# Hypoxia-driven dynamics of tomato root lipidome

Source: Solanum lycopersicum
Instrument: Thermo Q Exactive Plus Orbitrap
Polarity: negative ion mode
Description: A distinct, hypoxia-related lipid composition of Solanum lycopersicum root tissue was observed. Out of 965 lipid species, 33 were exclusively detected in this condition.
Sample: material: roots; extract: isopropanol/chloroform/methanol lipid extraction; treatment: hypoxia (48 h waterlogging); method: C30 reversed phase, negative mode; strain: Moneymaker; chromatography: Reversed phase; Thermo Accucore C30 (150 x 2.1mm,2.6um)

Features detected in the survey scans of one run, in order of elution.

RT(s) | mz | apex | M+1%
61 | 260.916 | 3.9e5 | -
61 | 137.891 | 3.6e5 | -
61 | 157.086 | 3.6e5 | -
61 | 149.023 | 3.5e5 | -
61 | 177.055 | 3.2e5 | -
61 | 186.113 | 3.1e5 | -
61 | 279.135 | 2.9e5 | -
61 | 189.113 | 2.9e5 | -
61 | 265.120 | 2.8e5 | -
61 | 257.103 | 2.8e5 | -
61 | 217.909 | 2.8e5 | -
61 | 147.044 | 2.7e5 | -
61 | 143.070 | 2.3e5 | -
61 | 551.235 | 2.3e5 | -
61 | 178.044 | 2.3e5 | -
61 | 155.070 | 2.2e5 | -
61 | 231.124 | 2.1e5 | -
61 | 196.931 | 2.1e5 | -
61 | 179.034 | 2.1e5 | -
61 | 207.066 | 2.1e5 | -
61 | 167.107 | 2.0e5 | -
61 | 165.030 | 2.0e5 | -
61 | 183.066 | 1.9e5 | -
61 | 311.150 | 1.8e5 | -
61 | 281.140 | 1.8e5 | -
61 | 245.103 | 1.3e5 | -
63 | 215.129 | 7.0e5 | -
63 | 323.187 | 6.5e5 | 21
63 | 183.102 | 4.0e5 | -
63 | 479.214 | 3.8e5 | -
63 | 257.140 | 3.2e5 | -
63 | 425.182 | 2.9e5 | -
63 | 135.044 | 2.7e5 | -
63 | 159.938 | 2.6e5 | -
63 | 181.086 | 2.2e5 | -
63 | 156.066 | 2.1e5 | -
63 | 171.946 | 2.1e5 | -
63 | 267.871 | 2.1e5 | -
63 | 366.229 | 2.0e5 | -
63 | 353.161 | 1.8e5 | -
63 | 228.984 | 1.8e5 | -
63 | 195.926 | 1.8e5 | -
63 | 122.023 | 9.4e4 | -
64 | 197.081 | 5.4e5 | -
64 | 229.144 | 5.2e5 | -
64 | 199.883 | 4.1e5 | -
64 | 199.133 | 3.4e5 | -
64 | 327.182 | 3.2e5 | -
64 | 251.904 | 2.9e5 | -
64 | 150.001 | 2.9e5 | -
64 | 385.188 | 2.7e5 | -
64 | 120.011 | 2.6e5 | -
64 | 125.096 | 2.5e5 | -
64 | 232.044 | 2.3e5 | -
64 | 331.105 | 2.1e5 | -
64 | 305.119 | 2.0e5 | -
64 | 245.139 | 2.0e5 | -
64 | 321.171 | 2.0e5 | -
64 | 153.091 | 1.8e5 | -
64 | 301.202 | 1.7e5 | -
64 | 347.171 | 1.1e5 | -
66 | 152.034 | 4.6e5 | -
66 | 711.361 | 3.9e5 | -
66 | 130.086 | 3.4e5 | -
66 | 185.118 | 3.1e5 | -
66 | 198.885 | 2.4e5 | -
66 | 329.133 | 1.9e5 | -
66 | 291.070 | 1.5e5 | -
66 | 197.118 | 1.5e5 | -
67 | 174.040 | 5.1e5 | -
67 | 239.071 | 4.8e5 | -
67 | 179.882 | 3.0e5 | -
67 | 438.213 | 2.8e5 | -
67 | 195.877 | 2.7e5 | -
67 | 303.145 | 2.3e5 | -
67 | 529.094 | 2.1e5 | -
67 | 421.208 | 1.8e5 | -
67 | 493.117 | 1.7e5 | -
67 | 166.050 | 1.6e5 | -
67 | 164.071 | 1.4e5 | -
67 | 207.051 | 1.2e5 | -
69 | 243.160 | 4.8e5 | -
69 | 283.155 | 4.7e5 | -
69 | 340.213 | 4.5e5 | -
69 | 315.182 | 2.8e5 | -
69 | 337.128 | 2.4e5 | -
69 | 343.213 | 2.4e5 | -
69 | 538.115 | 2.3e5 | -
69 | 413.143 | 2.1e5 | -
69 | 209.154 | 2.0e5 | -
69 | 495.287 | 1.8e5 | -
69 | 268.156 | 1.6e5 | -
69 | 551.179 | 1.6e5 | -
69 | 283.192 | 1.5e5 | -
69 | 305.176 | 1.5e5 | -
69 | 214.859 | 1.0e5 | -
69 | 277.145 | 1.0e5 | -
70 | 209.118 | 6.9e5 | -
70 | 269.140 | 6.0e5 | -
70 | 201.149 | 5.7e5 | -
70 | 257.176 | 5.7e5 | -
70 | 296.151 | 5.6e5 | -
70 | 399.203 | 5.3e5 | -
70 | 392.094 | 5.3e5 | -
70 | 146.922 | 4.9e5 | -
70 | 295.155 | 4.7e5 | -
70 | 331.150 | 4.3e5 | -
70 | 391.144 | 4.0e5 | -
70 | 535.328 | 3.7e5 | -
70 | 207.139 | 3.7e5 | -
70 | 319.176 | 3.6e5 | -
70 | 325.166 | 3.6e5 | -
70 | 231.160 | 3.6e5 | -
70 | 361.164 | 3.5e5 | -
70 | 101.059 | 3.5e5 | -
70 | 225.149 | 3.5e5 | -
70 | 435.224 | 3.0e5 | -
70 | 211.133 | 3.0e5 | -
70 | 311.187 | 2.9e5 | -
70 | 287.223 | 2.9e5 | -
70 | 318.192 | 2.7e5 | -
70 | 329.197 | 2.3e5 | -
70 | 313.202 | 2.3e5 | -
70 | 213.149 | 2.3e5 | -
70 | 355.213 | 2.3e5 | -
70 | 281.176 | 2.2e5 | -
70 | 285.207 | 2.0e5 | -
70 | 273.171 | 1.6e5 | -
70 | 193.931 | 1.1e5 | -
70 | 297.207 | 1.1e5 | -
70 | 207.102 | 9.7e4 | -
70 | 299.223 | 9.4e4 | -
72 | 242.082 | 7.0e5 | -
72 | 199.804 | 6.7e5 | -
72 | 194.082 | 6.5e5 | -
72 | 367.086 | 4.6e5 | -
72 | 249.149 | 4.5e5 | -
72 | 277.184 | 4.4e5 | -
72 | 381.153 | 4.4e5 | -
72 | 397.148 | 3.5e5 | -
72 | 357.229 | 3.5e5 | -
72 | 234.820 | 3.3e5 | -
72 | 271.192 | 2.8e5 | -
72 | 412.084 | 2.5e5 | -
72 | 307.192 | 2.5e5 | -
72 | 313.239 | 2.4e5 | -
72 | 341.161 | 2.3e5 | -
72 | 296.032 | 2.0e5 | -
72 | 201.802 | 1.4e5 | -
72 | 118.861 | 1.4e5 | -
72 | 361.133 | 1.3e5 | -
72 | 410.141 | 1.2e5 | -
72 | 319.132 | 1.2e5 | -
72 | 116.865 | 1.2e5 | -
72 | 323.223 | 1.1e5 | -
74 | 170.832 | 7.0e5 | -
74 | 447.275 | 5.8e5 | -
74 | 251.110 | 3.5e5 | -
74 | 367.209 | 3.3e5 | -
74 | 303.973 | 2.7e5 | -
74 | 215.165 | 1.8e5 | -
74 | 339.233 | 1.4e5 | -
74 | 118.945 | 1.3e5 | -
75 | 215.084 | 6.3e5 | -
75 | 172.829 | 4.0e5 | -
75 | 163.839 | 2.8e5 | -
75 | 165.836 | 2.8e5 | -
75 | 239.067 | 2.8e5 | -
75 | 217.081 | 2.0e5 | -
75 | 321.814 | 1.9e5 | -
75 | 539.313 | 1.9e5 | -
75 | 169.863 | 1.3e5 | -
75 | 136.862 | 9.0e4 | -
75 | 279.872 | 7.7e4 | -
75 | 350.992 | 6.4e4 | -
75 | 138.889 | 5.7e4 | -
77 | 168.835 | 5.4e5 | -
77 | 179.892 | 3.0e5 | -
77 | 319.817 | 2.9e5 | -
77 | 293.870 | 2.6e5 | 28
77 | 369.153 | 2.4e5 | -
77 | 205.839 | 2.0e5 | -
77 | 207.836 | 1.7e5 | -
77 | 293.140 | 1.4e5 | -
77 | 134.864 | 1.3e5 | -
77 | 181.889 | 1.3e5 | -
77 | 405.276 | 1.1e5 | -
77 | 189.007 | 9.9e4 | -
77 | 312.146 | 9.2e4 | -
77 | 313.079 | 8.0e4 | -
77 | 183.897 | 7.7e4 | -
77 | 135.901 | 7.0e4 | -
77 | 165.894 | 6.2e4 | -
77 | 489.323 | 5.7e4 | -
78 | 430.164 | 1.9e5 | -
78 | 426.138 | 1.2e5 | -
80 | 555.154 | 6.2e5 | 37
80 | 269.176 | 2.8e5 | -
80 | 541.102 | 1.7e5 | -
80 | 334.166 | 1.7e5 | -
